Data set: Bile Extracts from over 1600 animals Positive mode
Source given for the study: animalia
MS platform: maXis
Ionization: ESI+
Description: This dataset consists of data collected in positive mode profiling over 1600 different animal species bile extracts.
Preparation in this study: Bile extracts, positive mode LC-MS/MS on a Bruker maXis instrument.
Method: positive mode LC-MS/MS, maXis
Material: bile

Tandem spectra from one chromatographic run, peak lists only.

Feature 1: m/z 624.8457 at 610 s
Peak: 135.005 / 7,
Peak: 158.962 / 40,
Peak: 216.918 / 56,
Peak: 218.920 / 19,
Peak: 226.868 / 6,
Peak: 226.949 / 82,
Peak: 265.271 / 6,
Peak: 269.930 / 6,
Peak: 270.973 / 8,
Peak: 289.949 / 8,
Peak: 415.978 / 6,
Peak: 455.977 / 6,
Peak: 476.001 / 6,
Peak: 477.973 / 16,
Peak: 510.272 / 11,
Peak: 511.291 / 8,
Peak: 539.997 / 24,
Peak: 558.029 / 6,
Peak: 621.862 / 6,
Peak: 621.918 / 13,
Peak: 622.024 / 100,
Peak: 623.034 / 24

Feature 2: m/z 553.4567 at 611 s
Peak: 147.004 / 6,
Peak: 158.966 / 20,
Peak: 214.970 / 6,
Peak: 216.924 / 30,
Peak: 226.949 / 27,
Peak: 234.011 / 5,
Peak: 280.987 / 5,
Peak: 298.353 / 6,
Peak: 299.120 / 8,
Peak: 494.281 / 14,
Peak: 495.322 / 6,
Peak: 550.484 / 8,
Peak: 550.622 / 100,
Peak: 551.347 / 6,
Peak: 551.553 / 17,
Peak: 551.630 / 63,
Peak: 553.457 / 17

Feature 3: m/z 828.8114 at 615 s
Peak: 135.002 / 17,
Peak: 158.961 / 26,
Peak: 200.951 / 12,
Peak: 216.920 / 28,
Peak: 218.919 / 16,
Peak: 226.950 / 100,
Peak: 227.954 / 11,
Peak: 270.974 / 5,
Peak: 284.906 / 5,
Peak: 285.950 / 5,
Peak: 286.910 / 5,
Peak: 294.940 / 8,
Peak: 352.892 / 17,
Peak: 354.887 / 16,
Peak: 362.918 / 12,
Peak: 420.898 / 12,
Peak: 422.876 / 11,
Peak: 483.942 / 5,
Peak: 495.192 / 6,
Peak: 511.289 / 6,
Peak: 557.415 / 5,
Peak: 647.577 / 5

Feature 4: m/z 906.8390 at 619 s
Peak: 135.003 / 7,
Peak: 158.963 / 21,
Peak: 175.026 / 5,
Peak: 216.926 / 13,
Peak: 226.870 / 6,
Peak: 226.892 / 10,
Peak: 226.952 / 100,
Peak: 227.949 / 6,
Peak: 270.976 / 10,
Peak: 294.942 / 15,
Peak: 301.000 / 4,
Peak: 345.020 / 4,
Peak: 362.925 / 36,
Peak: 410.842 / 5,
Peak: 430.911 / 25,
Peak: 431.900 / 5,
Peak: 498.901 / 13,
Peak: 566.867 / 5,
Peak: 575.830 / 4,
Peak: 903.133 / 4

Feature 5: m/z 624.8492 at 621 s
Peak: 158.964 / 36,
Peak: 200.957 / 4,
Peak: 216.924 / 41,
Peak: 217.077 / 5,
Peak: 218.919 / 18,
Peak: 226.951 / 88,
Peak: 227.952 / 9,
Peak: 270.977 / 5,
Peak: 287.154 / 6,
Peak: 351.959 / 5,
Peak: 352.902 / 9,
Peak: 413.966 / 7,
Peak: 415.971 / 6,
Peak: 455.983 / 5,
Peak: 477.996 / 8,
Peak: 510.275 / 13,
Peak: 539.990 / 14,
Peak: 540.976 / 8,
Peak: 541.003 / 8,
Peak: 558.021 / 9,
Peak: 622.031 / 100,
Peak: 623.037 / 35

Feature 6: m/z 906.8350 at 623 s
Peak: 158.960 / 10,
Peak: 200.949 / 6,
Peak: 206.897 / 5,
Peak: 216.924 / 12,
Peak: 226.952 / 100,
Peak: 227.956 / 9,
Peak: 228.957 / 4,
Peak: 270.975 / 4,
Peak: 294.941 / 16,
Peak: 298.011 / 4,
Peak: 299.209 / 4,
Peak: 352.892 / 5,
Peak: 362.882 / 9,
Peak: 362.927 / 42,
Peak: 430.848 / 6,
Peak: 430.909 / 33,
Peak: 495.231 / 5,
Peak: 495.290 / 8,
Peak: 498.907 / 11,
Peak: 566.891 / 5,
Peak: 838.682 / 4

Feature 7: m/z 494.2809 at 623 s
Peak: 149.020 / 5,
Peak: 158.967 / 7,
Peak: 176.055 / 7,
Peak: 197.091 / 6,
Peak: 222.973 / 5,
Peak: 225.113 / 6,
Peak: 299.115 / 6,
Peak: 494.286 / 100

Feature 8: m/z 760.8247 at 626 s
Peak: 158.966 / 24,
Peak: 184.088 / 5,
Peak: 188.913 / 5,
Peak: 200.955 / 8,
Peak: 216.878 / 10,
Peak: 216.920 / 44,
Peak: 218.921 / 10,
Peak: 225.071 / 4,
Peak: 226.952 / 100,
Peak: 270.982 / 11,
Peak: 294.919 / 6,
Peak: 294.954 / 6,
Peak: 346.208 / 5,
Peak: 352.892 / 19,
Peak: 362.931 / 12,
Peak: 379.928 / 5,
Peak: 382.969 / 6,
Peak: 420.875 / 8,
Peak: 420.946 / 5,
Peak: 421.900 / 6,
Peak: 464.912 / 4,
Peak: 510.269 / 4

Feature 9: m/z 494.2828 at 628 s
Peak: 135.001 / 6,
Peak: 154.983 / 6,
Peak: 162.051 / 13,
Peak: 176.031 / 6,
Peak: 190.934 / 5,
Peak: 226.920 / 7,
Peak: 321.044 / 5,
Peak: 492.249 / 5,
Peak: 494.281 / 100

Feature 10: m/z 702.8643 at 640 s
Peak: 158.963 / 19,
Peak: 184.071 / 10,
Peak: 226.949 / 100,
Peak: 294.941 / 5,
Peak: 362.921 / 8

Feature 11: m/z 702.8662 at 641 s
Peak: 158.964 / 29,
Peak: 184.072 / 10,
Peak: 226.949 / 100,
Peak: 227.950 / 4,
Peak: 294.928 / 4,
Peak: 362.926 / 10

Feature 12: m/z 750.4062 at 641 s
Peak: 135.000 / 9,
Peak: 216.923 / 8,
Peak: 226.951 / 10,
Peak: 270.980 / 6,
Peak: 616.541 / 10,
Peak: 617.570 / 4,
Peak: 709.245 / 6,
Peak: 709.377 / 100,
Peak: 710.267 / 4,
Peak: 710.382 / 52,
Peak: 711.383 / 52,
Peak: 712.339 / 7,
Peak: 712.389 / 17

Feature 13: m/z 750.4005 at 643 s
Peak: 134.998 / 15,
Peak: 158.961 / 7,
Peak: 162.051 / 5,
Peak: 216.920 / 9,
Peak: 226.949 / 17,
Peak: 270.943 / 8,
Peak: 270.982 / 19,
Peak: 271.960 / 4,
Peak: 272.019 / 4,
Peak: 616.561 / 13,
Peak: 617.578 / 7,
Peak: 686.645 / 4,
Peak: 693.373 / 7,
Peak: 695.342 / 4,
Peak: 709.168 / 5,
Peak: 709.243 / 9,
Peak: 709.379 / 100,
Peak: 710.213 / 5,
Peak: 710.317 / 15,
Peak: 710.383 / 63,
Peak: 711.381 / 73,
Peak: 712.391 / 26

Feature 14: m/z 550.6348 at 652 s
Peak: 107.972 / 7,
Peak: 135.007 / 7,
Peak: 211.036 / 6,
Peak: 222.976 / 6,
Peak: 279.007 / 6,
Peak: 298.342 / 6,
Peak: 438.307 / 6,
Peak: 494.294 / 15,
Peak: 550.627 / 100

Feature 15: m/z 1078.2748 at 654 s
Peak: 135.000 / 12,
Peak: 226.904 / 8,
Peak: 226.953 / 48,
Peak: 239.096 / 8,
Peak: 243.929 / 8,
Peak: 270.975 / 12,
Peak: 294.900 / 6,
Peak: 312.033 / 6,
Peak: 329.257 / 6,
Peak: 336.891 / 7,
Peak: 356.057 / 6,
Peak: 357.035 / 6,
Peak: 357.078 / 8,
Peak: 361.025 / 7,
Peak: 362.916 / 9,
Peak: 372.100 / 7,
Peak: 404.926 / 6,
Peak: 406.960 / 7,
Peak: 430.919 / 6,
Peak: 431.083 / 9,
Peak: 511.042 / 6,
Peak: 1078.273 / 100

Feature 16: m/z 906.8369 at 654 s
Peak: 134.996 / 5,
Peak: 158.963 / 12,
Peak: 226.952 / 100,
Peak: 227.941 / 5,
Peak: 270.982 / 4,
Peak: 294.934 / 10,
Peak: 298.030 / 5,
Peak: 355.054 / 4,
Peak: 362.926 / 18,
Peak: 430.911 / 17,
Peak: 498.902 / 6

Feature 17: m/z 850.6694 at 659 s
Peak: 134.996 / 11,
Peak: 140.977 / 5,
Peak: 158.966 / 12,
Peak: 218.922 / 6,
Peak: 226.947 / 36,
Peak: 284.987 / 5,
Peak: 308.002 / 6,
Peak: 310.930 / 7,
Peak: 510.233 / 6,
Peak: 510.280 / 21,
Peak: 511.282 / 9,
Peak: 577.519 / 10,
Peak: 646.254 / 5,
Peak: 647.247 / 7,
Peak: 781.551 / 5,
Peak: 850.662 / 100

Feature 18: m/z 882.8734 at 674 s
Peak: 107.965 / 9,
Peak: 135.006 / 14,
Peak: 158.961 / 12,
Peak: 216.922 / 8,
Peak: 226.925 / 9,
Peak: 226.951 / 34,
Peak: 261.127 / 5,
Peak: 270.975 / 100,
Peak: 329.249 / 5,
Peak: 336.913 / 5,
Peak: 338.963 / 7,
Peak: 343.238 / 5,
Peak: 362.926 / 9,
Peak: 404.950 / 7,
Peak: 406.955 / 5,
Peak: 474.938 / 20,
Peak: 542.899 / 5

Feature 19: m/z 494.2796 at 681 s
Peak: 134.998 / 97,
Peak: 176.041 / 68,
Peak: 242.962 / 63,
Peak: 287.128 / 62,
Peak: 492.437 / 100

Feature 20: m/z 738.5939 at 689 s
Peak: 158.964 / 5,
Peak: 200.953 / 6,
Peak: 226.953 / 10,
Peak: 670.501 / 9,
Peak: 670.607 / 100,
Peak: 671.609 / 45,
Peak: 672.609 / 16

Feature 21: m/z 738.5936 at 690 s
Peak: 226.951 / 6,
Peak: 270.979 / 5,
Peak: 494.286 / 5,
Peak: 670.608 / 100,
Peak: 671.610 / 48,
Peak: 672.587 / 10,
Peak: 672.622 / 10

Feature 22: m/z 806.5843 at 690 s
Peak: 156.991 / 4,
Peak: 216.923 / 4,
Peak: 226.949 / 10,
Peak: 670.425 / 4,
Peak: 670.512 / 15,
Peak: 670.607 / 100,
Peak: 671.607 / 54,
Peak: 672.453 / 4,
Peak: 672.527 / 4,
Peak: 672.603 / 7

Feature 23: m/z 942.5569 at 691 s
Peak: 158.963 / 45,
Peak: 226.949 / 100,
Peak: 227.953 / 7,
Peak: 228.942 / 4,
Peak: 294.933 / 9,
Peak: 362.924 / 5,
Peak: 670.602 / 19,
Peak: 671.568 / 11,
Peak: 671.619 / 6

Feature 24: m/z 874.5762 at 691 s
Peak: 135.001 / 8,
Peak: 158.963 / 83,
Peak: 226.948 / 100,
Peak: 227.960 / 5,
Peak: 270.964 / 8,
Peak: 362.920 / 5,
Peak: 430.904 / 8,
Peak: 670.566 / 12,
Peak: 670.615 / 29,
Peak: 671.622 / 11,
Peak: 871.725 / 6

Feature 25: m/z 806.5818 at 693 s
Peak: 135.004 / 4,
Peak: 158.960 / 6,
Peak: 226.902 / 4,
Peak: 226.947 / 22,
Peak: 670.515 / 16,
Peak: 670.611 / 100,
Peak: 671.610 / 45,
Peak: 672.618 / 14

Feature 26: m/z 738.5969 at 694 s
Peak: 135.002 / 7,
Peak: 158.963 / 8,
Peak: 226.951 / 14,
Peak: 270.978 / 9,
Peak: 670.615 / 100,
Peak: 671.622 / 45,
Peak: 672.560 / 5,
Peak: 672.609 / 14,
Peak: 736.586 / 5

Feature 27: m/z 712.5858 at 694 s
Peak: 226.945 / 5,
Peak: 510.259 / 10,
Peak: 511.270 / 7,
Peak: 644.436 / 8,
Peak: 644.482 / 10,
Peak: 644.592 / 100,
Peak: 645.500 / 8,
Peak: 645.596 / 34,
Peak: 646.603 / 13

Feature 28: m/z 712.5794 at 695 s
Peak: 158.962 / 5,
Peak: 226.952 / 9,
Peak: 510.283 / 16,
Peak: 644.590 / 100,
Peak: 645.599 / 54,
Peak: 646.594 / 8

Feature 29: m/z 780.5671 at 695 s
Peak: 135.001 / 6,
Peak: 158.966 / 5,
Peak: 226.952 / 12,
Peak: 362.926 / 6,
Peak: 494.267 / 7,
Peak: 510.225 / 4,
Peak: 510.283 / 13,
Peak: 511.280 / 7,
Peak: 644.425 / 5,
Peak: 644.467 / 16,
Peak: 644.589 / 100,
Peak: 645.476 / 7,
Peak: 645.531 / 12,
Peak: 645.596 / 45,
Peak: 646.250 / 9,
Peak: 646.527 / 4,
Peak: 646.610 / 13

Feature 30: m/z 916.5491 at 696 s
Peak: 158.964 / 27,
Peak: 226.951 / 100,
Peak: 294.939 / 13,
Peak: 644.598 / 17,
Peak: 645.602 / 6

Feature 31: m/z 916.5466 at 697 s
Peak: 158.961 / 28,
Peak: 226.951 / 100,
Peak: 227.958 / 6,
Peak: 270.967 / 4,
Peak: 294.942 / 11,
Peak: 510.284 / 7,
Peak: 644.591 / 7,
Peak: 645.581 / 6,
Peak: 646.223 / 5

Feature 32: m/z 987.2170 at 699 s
Peak: 158.964 / 22,
Peak: 223.062 / 5,
Peak: 226.951 / 100,
Peak: 227.955 / 6,
Peak: 270.968 / 5,
Peak: 294.917 / 5,
Peak: 294.938 / 5,
Peak: 355.064 / 6,
Peak: 356.067 / 9,
Peak: 357.060 / 5,
Peak: 362.920 / 9,
Peak: 371.099 / 6,
Peak: 373.084 / 5,
Peak: 510.269 / 6,
Peak: 644.611 / 6,
Peak: 645.591 / 5,
Peak: 646.254 / 8,
Peak: 987.206 / 46

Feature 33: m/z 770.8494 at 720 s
Peak: 158.963 / 16,
Peak: 226.950 / 100,
Peak: 294.941 / 6,
Peak: 362.920 / 14,
Peak: 430.911 / 5

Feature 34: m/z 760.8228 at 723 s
Peak: 135.006 / 19,
Peak: 158.962 / 22,
Peak: 184.074 / 12,
Peak: 200.961 / 10,
Peak: 216.918 / 57,
Peak: 217.931 / 6,
Peak: 218.917 / 9,
Peak: 226.948 / 100,
Peak: 270.940 / 7,
Peak: 270.964 / 12,
Peak: 280.989 / 7,
Peak: 286.963 / 8,
Peak: 298.914 / 7,
Peak: 321.244 / 7,
Peak: 336.923 / 7,
Peak: 352.897 / 14,
Peak: 354.976 / 8,
Peak: 362.908 / 14,
Peak: 689.575 / 8,
Peak: 689.633 / 14,
Peak: 690.629 / 20,
Peak: 691.631 / 8

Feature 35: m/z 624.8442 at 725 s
Peak: 135.003 / 14,
Peak: 158.967 / 25,
Peak: 200.945 / 10,
Peak: 216.919 / 45,
Peak: 218.919 / 21,
Peak: 226.949 / 60,
Peak: 227.955 / 7,
Peak: 283.015 / 8,
Peak: 289.938 / 6,
Peak: 393.974 / 8,
Peak: 413.977 / 9,
Peak: 455.982 / 10,
Peak: 456.982 / 6,
Peak: 475.958 / 7,
Peak: 475.995 / 10,
Peak: 477.980 / 9,
Peak: 510.258 / 10,
Peak: 540.011 / 18,
Peak: 558.023 / 7,
Peak: 559.024 / 5,
Peak: 622.022 / 100,
Peak: 623.038 / 33

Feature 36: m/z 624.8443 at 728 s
Peak: 158.962 / 22,
Peak: 159.964 / 5,
Peak: 200.949 / 9,
Peak: 204.972 / 5,
Peak: 216.921 / 28,
Peak: 218.912 / 7,
Peak: 226.947 / 58,
Peak: 289.945 / 6,
Peak: 331.952 / 6,
Peak: 393.946 / 7,
Peak: 393.977 / 6,
Peak: 413.975 / 10,
Peak: 475.978 / 9,
Peak: 476.015 / 6,
Peak: 477.994 / 6,
Peak: 510.277 / 6,
Peak: 540.011 / 18,
Peak: 557.981 / 5,
Peak: 558.008 / 7,
Peak: 621.865 / 9,
Peak: 622.030 / 100,
Peak: 623.033 / 15

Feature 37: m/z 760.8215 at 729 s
Peak: 146.981 / 6,
Peak: 158.967 / 25,
Peak: 184.073 / 93,
Peak: 200.927 / 9,
Peak: 200.948 / 14,
Peak: 216.878 / 8,
Peak: 216.924 / 37,
Peak: 218.921 / 8,
Peak: 226.951 / 100,
Peak: 286.921 / 6,
Peak: 294.936 / 5,
Peak: 316.863 / 5,
Peak: 352.901 / 17,
Peak: 362.890 / 5,
Peak: 420.882 / 6,
Peak: 494.246 / 5,
Peak: 495.297 / 6,
Peak: 542.398 / 5,
Peak: 542.458 / 6,
Peak: 689.626 / 8,
Peak: 691.563 / 8,
Peak: 725.535 / 5

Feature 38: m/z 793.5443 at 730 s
Peak: 146.983 / 23,
Peak: 158.968 / 11,
Peak: 184.066 / 13,
Peak: 200.954 / 11,
Peak: 226.951 / 29,
Peak: 249.911 / 5,
Peak: 317.903 / 6,
Peak: 388.838 / 4,
Peak: 502.497 / 5,
Peak: 520.518 / 8,
Peak: 542.488 / 87,
Peak: 543.400 / 5,
Peak: 543.490 / 39,
Peak: 544.495 / 11,
Peak: 658.602 / 5,
Peak: 666.487 / 100,
Peak: 667.414 / 5,
Peak: 667.493 / 36,
Peak: 668.490 / 12,
Peak: 725.554 / 66,
Peak: 726.537 / 20,
Peak: 727.572 / 11

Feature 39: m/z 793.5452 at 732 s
Peak: 146.983 / 18,
Peak: 158.955 / 8,
Peak: 184.075 / 18,
Peak: 200.952 / 5,
Peak: 226.949 / 33,
Peak: 249.916 / 5,
Peak: 317.902 / 7,
Peak: 336.926 / 6,
Peak: 404.920 / 7,
Peak: 542.419 / 18,
Peak: 542.490 / 76,
Peak: 543.412 / 5,
Peak: 543.494 / 31,
Peak: 544.495 / 8,
Peak: 666.258 / 4,
Peak: 666.352 / 5,
Peak: 666.484 / 100,
Peak: 667.490 / 34,
Peak: 668.498 / 8,
Peak: 725.558 / 67,
Peak: 726.564 / 24,
Peak: 727.570 / 8

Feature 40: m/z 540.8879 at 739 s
Peak: 104.113 / 6,
Peak: 135.120 / 6,
Peak: 146.977 / 12,
Peak: 158.964 / 7,
Peak: 174.952 / 5,
Peak: 184.073 / 9,
Peak: 200.952 / 100,
Peak: 201.958 / 8,
Peak: 226.950 / 10,
Peak: 262.914 / 5,
Peak: 310.934 / 5,
Peak: 336.929 / 5,
Peak: 483.163 / 5,
Peak: 483.242 / 11,
Peak: 484.252 / 5,
Peak: 485.257 / 7

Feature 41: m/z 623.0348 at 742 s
Peak: 204.978 / 7,
Peak: 274.924 / 9,
Peak: 287.944 / 8,
Peak: 289.945 / 11,
Peak: 331.951 / 18,
Peak: 351.960 / 10,
Peak: 353.952 / 8,
Peak: 371.965 / 8,
Peak: 391.969 / 6,
Peak: 393.972 / 27,
Peak: 395.970 / 10,
Peak: 413.973 / 16,
Peak: 415.974 / 17,
Peak: 455.988 / 19,
Peak: 457.982 / 10,
Peak: 475.999 / 22,
Peak: 477.990 / 33,
Peak: 540.004 / 100,
Peak: 541.011 / 10,
Peak: 558.012 / 38,
Peak: 602.037 / 7,
Peak: 623.031 / 98

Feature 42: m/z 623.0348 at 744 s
Peak: 269.939 / 9,
Peak: 289.944 / 12,
Peak: 291.935 / 5,
Peak: 329.960 / 7,
Peak: 331.949 / 9,
Peak: 333.948 / 6,
Peak: 349.964 / 6,
Peak: 351.956 / 10,
Peak: 353.953 / 6,
Peak: 393.968 / 28,
Peak: 395.980 / 5,
Peak: 413.975 / 25,
Peak: 415.970 / 17,
Peak: 455.989 / 19,
Peak: 457.988 / 10,
Peak: 475.992 / 23,
Peak: 477.979 / 38,
Peak: 478.984 / 7,
Peak: 540.008 / 100,
Peak: 540.999 / 12,
Peak: 558.017 / 27,
Peak: 623.031 / 100

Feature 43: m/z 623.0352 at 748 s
Peak: 204.973 / 5,
Peak: 269.934 / 5,
Peak: 289.943 / 8,
Peak: 290.928 / 5,
Peak: 291.941 / 8,
Peak: 331.955 / 10,
Peak: 351.960 / 8,
Peak: 393.971 / 23,
Peak: 413.973 / 12,
Peak: 415.971 / 14,
Peak: 455.984 / 23,
Peak: 457.982 / 8,
Peak: 475.992 / 17,
Peak: 477.988 / 40,
Peak: 478.987 / 6,
Peak: 539.914 / 7,
Peak: 540.006 / 100,
Peak: 541.016 / 11,
Peak: 557.926 / 4,
Peak: 558.019 / 34,
Peak: 559.028 / 4,
Peak: 623.033 / 89

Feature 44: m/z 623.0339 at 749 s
Peak: 204.975 / 5,
Peak: 245.943 / 5,
Peak: 289.942 / 6,
Peak: 311.947 / 4,
Peak: 331.952 / 12,
Peak: 349.965 / 5,
Peak: 351.960 / 10,
Peak: 352.955 / 6,
Peak: 353.962 / 6,
Peak: 373.960 / 4,
Peak: 393.968 / 20,
Peak: 413.975 / 13,
Peak: 415.976 / 16,
Peak: 455.989 / 16,
Peak: 457.982 / 8,
Peak: 475.992 / 18,
Peak: 477.991 / 37,
Peak: 478.970 / 4,
Peak: 540.006 / 100,
Peak: 541.017 / 13,
Peak: 558.020 / 32,
Peak: 623.030 / 95

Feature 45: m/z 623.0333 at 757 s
Peak: 125.992 / 5,
Peak: 287.947 / 6,
Peak: 289.941 / 8,
Peak: 290.924 / 6,
Peak: 291.937 / 5,
Peak: 331.952 / 13,
Peak: 333.951 / 6,
Peak: 351.959 / 10,
Peak: 353.956 / 5,
Peak: 373.963 / 6,
Peak: 393.968 / 23,
Peak: 413.976 / 13,
Peak: 415.971 / 14,
Peak: 455.984 / 20,
Peak: 457.982 / 8,
Peak: 475.996 / 23,
Peak: 477.988 / 42,
Peak: 478.995 / 5,
Peak: 540.006 / 100,
Peak: 541.009 / 12,
Peak: 558.018 / 33,
Peak: 623.031 / 93

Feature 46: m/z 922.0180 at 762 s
Peak: 120.074 / 2,
Peak: 201.084 / 2,
Peak: 241.067 / 2,
Peak: 301.096 / 3,
Peak: 301.138 / 11,
Peak: 333.309 / 2,
Peak: 440.247 / 2,
Peak: 476.335 / 2,
Peak: 565.969 / 3,
Peak: 621.994 / 2,
Peak: 622.042 / 5,
Peak: 631.280 / 2,
Peak: 668.884 / 2,
Peak: 671.247 / 2,
Peak: 677.986 / 2,
Peak: 711.926 / 2,
Peak: 789.992 / 8,
Peak: 790.981 / 2,
Peak: 922.018 / 100

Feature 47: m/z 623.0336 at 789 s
Peak: 269.936 / 5,
Peak: 287.946 / 5,
Peak: 289.943 / 7,
Peak: 290.928 / 5,
Peak: 329.956 / 5,
Peak: 331.952 / 12,
Peak: 351.958 / 10,
Peak: 352.948 / 5,
Peak: 353.955 / 6,
Peak: 393.969 / 24,
Peak: 413.974 / 15,
Peak: 415.972 / 15,
Peak: 455.986 / 22,
Peak: 457.982 / 8,
Peak: 475.994 / 22,
Peak: 477.989 / 40,
Peak: 478.985 / 5,
Peak: 540.005 / 100,
Peak: 541.007 / 11,
Peak: 558.018 / 31,
Peak: 559.020 / 5,
Peak: 623.032 / 92

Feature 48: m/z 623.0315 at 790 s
Peak: 269.935 / 5,
Peak: 287.948 / 4,
Peak: 289.940 / 5,
Peak: 290.929 / 4,
Peak: 291.939 / 4,
Peak: 331.952 / 14,
Peak: 351.961 / 10,
Peak: 353.954 / 6,
Peak: 393.970 / 25,
Peak: 395.963 / 4,
Peak: 413.976 / 14,
Peak: 415.971 / 17,
Peak: 455.987 / 21,
Peak: 457.978 / 6,
Peak: 475.992 / 25,
Peak: 477.988 / 41,
Peak: 478.984 / 5,
Peak: 540.007 / 100,
Peak: 541.011 / 14,
Peak: 558.019 / 32,
Peak: 623.033 / 90

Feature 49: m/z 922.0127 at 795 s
Peak: 301.135 / 3,
Peak: 565.972 / 1,
Peak: 622.023 / 1,
Peak: 677.995 / 4,
Peak: 789.968 / 2,
Peak: 790.015 / 3,
Peak: 922.011 / 100

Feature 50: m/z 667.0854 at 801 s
Peak: 539.988 / 11,
Peak: 621.860 / 6,
Peak: 622.025 / 100,
Peak: 623.011 / 12,
Peak: 623.047 / 14

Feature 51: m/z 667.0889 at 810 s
Peak: 477.959 / 5,
Peak: 540.006 / 5,
Peak: 621.936 / 14,
Peak: 622.029 / 100,
Peak: 623.034 / 14,
Peak: 624.023 / 6

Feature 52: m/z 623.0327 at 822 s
Peak: 125.992 / 5,
Peak: 287.945 / 4,
Peak: 289.944 / 8,
Peak: 291.939 / 4,
Peak: 331.952 / 12,
Peak: 351.961 / 7,
Peak: 353.955 / 4,
Peak: 393.972 / 22,
Peak: 395.966 / 5,
Peak: 413.977 / 13,
Peak: 415.973 / 15,
Peak: 455.987 / 19,
Peak: 457.982 / 6,
Peak: 475.992 / 22,
Peak: 477.988 / 35,
Peak: 478.991 / 4,
Peak: 540.006 / 100,
Peak: 541.010 / 12,
Peak: 558.018 / 31,
Peak: 623.033 / 87
